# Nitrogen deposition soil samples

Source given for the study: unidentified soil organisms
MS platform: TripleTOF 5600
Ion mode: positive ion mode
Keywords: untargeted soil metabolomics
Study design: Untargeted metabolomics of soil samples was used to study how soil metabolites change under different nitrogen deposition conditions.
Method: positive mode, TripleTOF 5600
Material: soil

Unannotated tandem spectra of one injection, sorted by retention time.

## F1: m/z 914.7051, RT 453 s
601.419 7
600.413 100
572.424 11
487.331 13
374.244 3

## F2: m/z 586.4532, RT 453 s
586.447 100
569.430 48
415.247 10
287.263 6
243.233 5
221.140 8
199.210 11
177.112 7
133.086 20
117.091 4
107.050 4
89.060 27
85.103 5
71.088 4

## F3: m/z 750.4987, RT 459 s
750.490 100
452.286 18
452.248 6
348.294 8
341.268 2
320.248 33
291.231 13
73.030 2

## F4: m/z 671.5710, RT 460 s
348.285 14
347.282 13
346.271 100

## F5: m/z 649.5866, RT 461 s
507.329 5
325.291 15
324.290 100
324.267 5
320.261 10
309.276 3
308.185 9
307.267 57
307.196 5
289.253 7
279.280 5
181.126 4
109.102 4
95.085 6

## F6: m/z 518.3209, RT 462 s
477.338 93
398.162 15
347.252 14
195.034 100
152.065 3
134.979 9
116.967 46
80.052 7

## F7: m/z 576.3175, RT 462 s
541.270 8
325.312 8
325.276 7
324.293 8
308.276 7
299.258 100
141.127 3
95.085 5

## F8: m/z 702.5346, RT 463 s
702.543 85
685.537 7
685.490 11
684.611 21
666.601 100
403.381 16
402.357 38
401.343 27
385.335 34
384.318 13
324.281 10
133.090 9
105.068 12
89.062 9

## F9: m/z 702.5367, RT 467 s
702.535 100
685.519 21
684.629 7
684.603 7
667.624 21
666.603 65
666.571 14
666.545 7
402.355 31
401.364 11
386.355 16
385.334 9
384.331 27
89.059 12

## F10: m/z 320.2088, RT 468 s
320.211 5
285.171 95
203.090 48
137.007 3
130.079 3
121.013 100
118.996 26
104.988 3
104.981 9

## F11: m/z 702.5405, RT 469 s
702.537 98
685.499 15
685.465 12
667.608 10
666.603 100
649.460 8
589.404 7
402.360 21
401.344 22
386.340 8
385.325 26
384.329 25
324.304 7
89.060 9

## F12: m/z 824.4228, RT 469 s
824.422 12
525.255 32
525.218 16
425.157 12
423.179 23
384.332 13
339.133 29
339.121 13
321.112 100
313.209 10
311.129 8
261.085 9
175.043 19
147.042 29

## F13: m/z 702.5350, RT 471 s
702.526 100
685.616 19
685.558 7
684.615 6
684.522 5
667.620 4
667.511 5
666.616 71
666.588 18
402.359 26
401.354 5
385.324 25
384.327 17
133.087 6

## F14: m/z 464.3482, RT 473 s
446.332 67
429.358 16
231.168 36
181.087 80
165.095 20
147.084 96
133.065 100
119.084 26
107.085 25
107.051 57
105.069 16
81.072 21
77.041 21
71.052 20

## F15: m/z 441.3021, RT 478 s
441.300 100
423.285 29
385.244 13
377.278 4
341.217 34
301.181 4
207.122 4
181.086 6
167.071 78
159.116 5
139.075 4
133.100 4
113.024 33
69.072 5

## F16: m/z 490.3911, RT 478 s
472.343 11
455.341 27
328.291 19
228.234 100
201.164 10
163.141 9
159.116 11
137.134 4
121.099 6
107.048 5
105.071 7
95.085 14
93.069 8
88.079 5

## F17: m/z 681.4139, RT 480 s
681.406 100
663.647 7
663.488 4
645.625 26
621.383 4
603.386 5
589.325 4
381.396 4
381.378 8
352.247 17
306.239 5
194.114 15
193.105 5
165.112 12

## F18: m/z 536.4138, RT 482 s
503.114 7
501.378 100
483.376 16
427.337 15
409.332 24
353.306 13
326.963 6
317.280 6
307.295 7
281.049 14
223.068 5
199.173 3
147.065 5
121.104 4

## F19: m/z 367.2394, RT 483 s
367.239 100
303.220 3
116.053 10
109.100 4
100.077 4
95.087 13
93.071 4
57.072 11
41.041 4

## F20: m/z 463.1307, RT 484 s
371.102 6
355.070 16
341.021 7
299.067 4
281.051 100
278.978 7
267.001 26
265.021 17
223.063 43
207.034 51
149.045 13
73.047 6

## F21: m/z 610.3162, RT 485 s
592.266 45
531.294 25
531.270 100
413.285 11
411.192 11
397.209 22
355.301 14
355.073 77
281.056 18
263.125 30
221.080 23
133.064 36
119.085 96
80.051 57

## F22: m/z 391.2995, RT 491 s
391.299 40
374.199 18
181.083 50
164.079 19
149.024 95
148.085 25
147.081 26
135.083 28
134.072 50
133.066 100
121.065 26
108.054 29
107.051 51
105.070 26

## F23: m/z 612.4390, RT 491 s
595.382 47
577.361 4
397.260 50
395.243 3
379.253 7
341.205 3
199.134 100
197.120 5
181.123 18
163.111 7
153.129 4
143.070 5
125.098 5
85.065 4

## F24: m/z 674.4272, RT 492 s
639.570 67
639.465 20
595.391 64
397.261 37
349.310 15
349.290 20
348.286 59
315.280 19
314.270 19
313.276 19
199.129 100
181.121 32
163.110 19
80.052 24

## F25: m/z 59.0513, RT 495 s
59.049 12
53.005 7
43.020 100
42.014 21
41.041 11

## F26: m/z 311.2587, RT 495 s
279.232 95
153.128 38
121.100 40
109.100 57
97.065 38
95.085 67
93.069 43
83.088 37
81.070 100
71.086 65
69.071 66
67.055 56
55.055 56
55.020 41

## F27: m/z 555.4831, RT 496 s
383.293 3
302.245 100
276.229 30
254.250 3
179.154 3
109.101 4
107.089 3
97.106 3
95.088 4
83.087 3
81.073 5

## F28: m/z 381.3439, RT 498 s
363.347 7
339.244 17
297.194 17
263.233 8
255.150 12
213.114 9
213.102 9
136.118 6
109.103 5
107.090 13
102.131 9
102.092 100
94.065 9
60.047 13

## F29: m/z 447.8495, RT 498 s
413.283 13
337.193 100
337.181 33
336.185 12
238.078 6
184.028 14
181.048 8
170.012 14
149.099 5
135.121 11
133.105 12
106.077 6
81.077 13
67.057 10

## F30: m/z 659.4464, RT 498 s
659.442 21
380.283 8
380.194 54
380.169 10
379.184 24
334.185 100
332.169 26
302.246 84
281.268 19
280.265 17
269.221 7
267.135 7
263.240 13
196.122 9

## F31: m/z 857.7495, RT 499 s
822.562 5
579.008 40
578.499 40
578.473 33
578.373 17
439.370 35
438.862 100
392.325 13
299.737 17
299.235 100

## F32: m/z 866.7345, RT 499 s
587.973 24
587.487 55
578.487 35
448.340 14
447.847 83
446.848 14
438.866 14
337.189 100
336.183 15
299.245 11
280.262 11
279.255 41
263.234 27
207.101 14

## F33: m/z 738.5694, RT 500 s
459.309 25
441.366 4
333.245 15
315.232 100
231.138 9
219.211 3
191.108 5
189.164 3

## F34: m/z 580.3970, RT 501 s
527.440 9
302.247 56
302.227 15
301.173 7
301.141 100
280.263 35
263.242 15
121.104 8
107.084 4

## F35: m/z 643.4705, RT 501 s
364.246 6
364.218 100
318.241 5
318.211 75
121.098 5
95.080 7

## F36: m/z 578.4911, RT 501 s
439.369 18
438.876 36
299.739 19
299.278 8
299.236 100
281.260 18
280.262 12
263.240 26
177.052 6
133.107 7
109.101 5
69.072 4

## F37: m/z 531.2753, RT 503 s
411.186 6
307.117 3
263.135 9
252.159 44
242.251 40
224.127 8
199.114 4
133.099 4
133.077 3
133.066 8
121.096 4
119.086 100
97.104 4

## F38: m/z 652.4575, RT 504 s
617.435 27
373.176 26
331.161 18
280.262 100
263.236 75
245.227 60
223.131 22
181.087 30
163.075 48
147.082 52
145.064 23
133.065 63
109.103 19
107.050 26

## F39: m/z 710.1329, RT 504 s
674.582 23
571.005 49
570.500 99
439.880 15
431.374 35
431.178 10
430.879 57
413.327 14
413.309 10
302.247 9
302.226 11
300.250 25
291.750 37
291.247 100

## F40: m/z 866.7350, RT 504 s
727.118 15
587.973 12
587.502 12
587.472 34
586.981 10
448.359 8
447.853 46
338.196 8
337.192 100
336.179 15
307.718 7
280.264 11
279.250 11
262.234 9

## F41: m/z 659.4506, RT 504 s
659.460 30
641.440 14
380.279 10
380.209 13
380.187 49
334.269 15
334.210 11
334.182 100
333.179 9
330.150 11
250.179 9
238.145 16
222.145 15
193.140 8

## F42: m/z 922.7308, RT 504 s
643.492 15
643.461 18
643.395 5
643.364 4
643.252 8
399.283 4
364.215 100
318.211 22

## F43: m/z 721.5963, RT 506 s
721.594 96
703.468 47
442.361 75
442.312 100
441.298 50
425.351 74
424.341 37
424.319 61
423.351 86
336.198 22
302.239 31
289.222 40
226.129 18
159.076 22

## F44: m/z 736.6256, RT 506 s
719.537 17
700.446 15
683.461 30
457.379 12
457.331 19
439.359 27
439.329 14
411.366 46
280.263 100
263.236 32
245.226 22
177.163 10
109.104 10
83.090 13

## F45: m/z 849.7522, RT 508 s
814.534 5
571.013 5
570.995 25
570.499 100
570.402 6
519.368 5
440.378 5
431.375 26
430.871 48
303.250 14
302.247 21
291.745 8
291.248 29
290.247 5

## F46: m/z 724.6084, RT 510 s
445.358 6
427.341 100
409.329 41
353.304 8
335.300 4
280.267 11
263.239 5
245.224 4

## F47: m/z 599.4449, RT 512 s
599.437 100
429.307 22
339.297 25
301.215 22
223.171 23
183.139 21
181.102 27
147.118 22
145.097 23
135.116 26
133.103 24
121.101 21
119.085 25
105.070 25

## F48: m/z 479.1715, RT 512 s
353.128 18
318.252 29
317.253 52
285.092 81
245.056 10
231.088 100
205.066 35
147.042 12
144.100 19
139.056 17
109.100 17
107.049 13
95.089 20
81.070 9

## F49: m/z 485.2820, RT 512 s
313.296 3
313.271 100
284.262 4
109.102 4
99.115 4
95.083 4
83.085 4
71.092 3
57.071 6

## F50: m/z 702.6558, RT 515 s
702.654 6
685.633 6
684.639 4
684.610 10
667.623 14
666.597 100
403.370 4
402.356 23
401.351 12
386.337 9
385.326 21
384.326 19
356.309 5
355.297 3

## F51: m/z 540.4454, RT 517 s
540.441 94
523.448 20
523.423 27
523.402 22
505.356 3
327.202 100
221.141 7
197.231 5
177.112 22
133.085 58
89.062 50
85.101 3
71.092 3
45.039 10

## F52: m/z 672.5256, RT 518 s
672.519 100
655.539 4
655.502 45
654.463 3
643.536 3
643.479 30
643.462 12
619.454 5
619.389 4
197.232 6
177.112 12
133.086 8
89.062 12
85.103 4

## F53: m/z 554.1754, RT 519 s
371.103 75
355.070 100
341.023 3
341.015 4
297.083 5
281.051 40
266.999 39
265.026 3
223.063 41
207.033 21
73.048 11

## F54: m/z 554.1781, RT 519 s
371.101 72
355.070 100
341.020 6
297.083 10
281.052 37
267.000 48
265.017 3
223.064 40
207.033 30
73.049 11

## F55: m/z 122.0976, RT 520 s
122.095 100
120.079 11
107.072 19
106.065 48
105.068 4
94.063 5
92.051 6
81.070 8
79.054 40
78.034 5
77.039 47
66.047 8
65.040 4
53.041 9

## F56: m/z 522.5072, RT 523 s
522.504 73
447.392 6
404.390 20
403.882 66
395.376 51
394.875 100
285.260 7
278.236 38
276.254 27
267.747 23
267.246 60
256.277 9
239.143 7
155.047 7

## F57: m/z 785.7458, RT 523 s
530.992 38
530.491 88
529.357 4
456.366 4
411.877 8
403.390 3
403.365 23
402.863 100
394.889 4
284.245 5
275.738 12
275.234 53
256.261 11

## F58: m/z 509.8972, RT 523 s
457.381 11
269.113 7
256.264 100
163.075 24
159.081 5
133.067 7
133.062 5
107.052 8
105.066 4

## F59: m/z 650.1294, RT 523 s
614.497 15
523.025 10
523.003 27
522.518 26
522.496 34
403.870 15
395.379 28
395.185 100
394.877 100
349.300 8
267.257 5
267.243 7
256.262 7
184.071 10

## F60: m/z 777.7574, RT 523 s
523.004 43
522.503 100
404.379 7
403.879 24
395.376 19
394.876 44
267.252 7

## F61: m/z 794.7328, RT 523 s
776.568 6
667.595 5
568.448 5
567.437 65
540.481 6
539.975 41
539.480 100
420.856 9
412.354 14
411.853 40
411.354 11
410.847 5
385.246 5
256.263 51

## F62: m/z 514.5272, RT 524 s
259.274 49
258.270 99
257.267 100
256.263 87
102.093 5
88.077 6

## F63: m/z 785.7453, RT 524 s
530.994 11
530.486 23
403.378 7
402.863 52
363.294 9
313.270 6
275.240 16
256.265 100

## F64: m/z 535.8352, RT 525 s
341.028 9
326.960 9
282.280 34
281.048 24
264.239 11
263.236 11
256.266 100
245.241 8
245.226 8
165.164 6
147.066 14
104.106 5
95.084 11
88.079 5

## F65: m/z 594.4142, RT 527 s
397.397 7
282.279 100
279.229 9
265.259 21
247.238 14
172.988 5
151.153 4
149.130 7
135.116 6
128.108 6
111.074 5
107.090 4
95.090 9
83.087 6

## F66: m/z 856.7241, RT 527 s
575.538 22
575.457 14
575.338 4
575.033 17
443.899 3
434.896 8
434.405 12
433.899 4
413.403 29
395.389 100
377.379 21
359.373 11
333.352 4

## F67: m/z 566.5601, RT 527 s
285.289 18
284.287 100
283.283 14
282.280 7
267.261 8
266.257 7
249.251 7
248.247 6
247.243 4
97.102 3
83.087 3

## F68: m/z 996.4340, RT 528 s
575.035 42
574.535 100
434.402 14
433.904 17
304.258 62
293.259 4

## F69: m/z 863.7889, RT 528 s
583.031 10
582.529 48
442.388 38
441.888 100
441.004 4
301.758 4
301.743 7
301.251 88

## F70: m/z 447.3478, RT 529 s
447.346 100
321.191 2
307.188 5
293.171 2
279.162 2
265.145 1
251.140 4
251.123 5
237.125 2
237.111 6
223.096 6
209.078 11
195.065 15
181.047 2

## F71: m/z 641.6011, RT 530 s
588.471 5
360.327 100
318.277 42
276.231 23

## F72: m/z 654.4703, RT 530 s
622.248 16
580.259 22
373.185 29
331.159 16
282.278 100
265.252 19
247.242 16
223.132 14
181.088 20
163.073 30
147.081 19
145.065 16
133.065 38
107.049 12

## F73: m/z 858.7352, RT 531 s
577.471 30
415.416 100
397.407 17
379.395 75
361.385 14
111.118 4
97.103 5

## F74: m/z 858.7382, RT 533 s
577.467 33
415.415 100
397.403 22
379.393 76
361.383 13
111.118 4
97.102 5

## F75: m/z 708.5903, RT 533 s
691.548 6
655.500 6
599.472 9
599.449 9
427.349 48
427.319 62
427.257 6
409.374 7
409.343 16
409.313 100
391.366 12
391.297 7
381.314 19
282.282 11

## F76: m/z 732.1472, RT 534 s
697.434 33
619.473 38
592.011 34
591.508 40
451.383 23
451.356 22
451.312 80
451.288 23
450.873 73
339.206 100
338.192 28
309.739 21
282.279 53
247.250 16

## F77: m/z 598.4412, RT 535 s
581.479 99
371.228 79
265.249 100
177.111 27
169.094 27
145.099 37
95.087 20
89.054 58
57.072 31
45.036 27

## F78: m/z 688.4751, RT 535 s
671.493 6
671.463 22
671.445 12
670.584 3
653.521 3
653.438 100
653.401 7
652.502 3
635.499 7
617.461 4
461.335 16
407.341 7
405.304 8
121.065 3

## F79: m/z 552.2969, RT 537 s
552.303 78
499.386 14
283.284 43
282.281 77
271.283 100
270.283 58
251.108 17
219.097 14
177.094 19
163.076 70
145.063 36
133.065 34
107.083 13
107.050 14

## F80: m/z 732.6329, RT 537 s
732.629 39
724.604 100
697.573 8
661.553 15
591.998 21
451.407 12
451.394 18
451.377 24
451.359 18
451.328 18
451.309 12
339.283 63
304.265 25
296.155 10

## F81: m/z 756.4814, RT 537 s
703.568 9
475.330 19
475.205 11
457.353 15
457.320 18
456.390 18
295.144 18
282.280 100
277.130 11
265.257 21
247.249 21
163.075 10
109.103 11
83.088 9

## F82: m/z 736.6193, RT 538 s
723.632 11
723.592 100
723.556 7
683.624 10
683.577 26
665.593 10
455.351 19
437.408 8
437.369 22
437.346 11
437.326 8
339.301 12
282.280 46
159.115 7

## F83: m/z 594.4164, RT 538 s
594.409 4
415.424 5
379.392 10
376.305 6
282.278 100
269.187 4
265.252 17
247.240 17
149.135 3
123.118 4
109.101 4
97.100 5
95.086 5
83.086 4

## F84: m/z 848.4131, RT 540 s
848.412 100
799.357 80
781.344 26
557.206 71
445.122 6
445.104 4
349.236 4
319.226 3
291.020 7
251.164 4
243.159 7
199.134 19
193.124 4
167.107 5

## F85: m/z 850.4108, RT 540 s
850.410 100
801.357 78
783.348 37
765.323 5
559.205 65
558.213 5
447.111 11
305.209 4
293.013 3
243.157 5
237.187 3
199.133 16
193.123 4
167.107 5

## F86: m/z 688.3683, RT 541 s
671.337 100
652.582 27
551.282 48
549.260 22
511.235 12
431.223 50
413.204 11
403.208 18
285.169 35
270.278 24
245.101 14
219.088 13
111.045 11
105.070 63

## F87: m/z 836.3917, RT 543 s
836.392 100
787.338 81
769.327 52
751.316 5
565.372 4
559.202 76
558.210 4
557.202 5
515.336 3
497.324 5
447.113 12
335.222 6
293.015 7
193.122 5

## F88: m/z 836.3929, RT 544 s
836.390 90
788.336 5
787.337 85
769.329 54
751.316 6
565.372 5
559.202 100
557.207 5
515.339 5
497.327 6
447.116 12
335.222 7
293.017 10
193.122 6

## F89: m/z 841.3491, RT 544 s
841.348 100
839.350 3
639.399 4
638.397 3
637.392 21
619.384 1
593.402 1

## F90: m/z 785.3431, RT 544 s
785.336 59
767.323 63
749.328 9
557.202 100
445.111 13
335.224 9
319.227 6
291.017 21
247.169 7
211.133 6
202.966 11
193.123 12
167.107 6
153.091 7

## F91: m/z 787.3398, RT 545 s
787.341 53
769.327 53
751.315 7
559.206 100
515.327 7
497.331 7
447.118 19
335.224 10
319.226 7
293.016 16
204.962 10
193.122 13
167.108 9
153.091 7
